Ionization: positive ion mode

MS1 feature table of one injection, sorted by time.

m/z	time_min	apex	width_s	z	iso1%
515.348	14.67	4.2e1	5	-	-
821.500	14.67	4.2e1	7	-	-
487.335	14.68	8.5e1	7	-	-
703.441	14.68	6.7e1	8	1	55
762.473	14.68	4.3e1	4	1	71
561.395	14.68	3.9e1	5	-	-
823.379	14.68	3.7e1	10	-	-
703.433	14.69	6.3e1	7	-	-
626.271	14.69	6.1e1	11	-	-
390.180	14.69	5.8e1	11	-	-
328.251	14.69	5.4e1	8	-	-
989.552	14.69	5.3e1	7	-	-
517.348	14.69	4.7e1	13	1	41
293.232	14.69	4.5e1	3	-	-
753.489	14.69	4.4e1	17	-	-
389.180	14.70	1.0e2	11	2	50
721.450	14.70	1.0e2	7	-	-
875.514	14.70	5.1e1	6	-	-
475.325	14.70	5.0e1	7	-	-
505.349	14.70	4.2e1	9	-	-
391.280	14.70	3.8e1	7	-	-
294.240	14.70	3.6e1	10	-	-
326.231	14.70	3.4e1	7	-	-
767.501	14.70	3.4e1	4	-	-
310.238	14.71	1.2e2	13	1	22
738.476	14.71	1.1e2	11	1	47
717.399	14.71	4.2e1	15	-	-
990.541	14.71	3.5e1	6	-	-
498.316	14.71	3.4e1	2	-	-
278.249	14.71	1.1e2	7	-	-
627.271	14.71	6.8e1	5	-	-
515.339	14.71	3.8e1	8	-	-
669.286	14.71	3.6e1	4	-	-
670.290	14.71	3.5e1	8	-	-
766.505	14.72	6.4e1	7	-	-
808.503	14.72	5.7e1	5	-	-
671.282	14.72	5.6e1	2	-	-
335.255	14.72	4.1e1	7	-	-
712.449	14.72	3.5e1	11	-	-
632.402	14.72	3.4e1	3	-	-
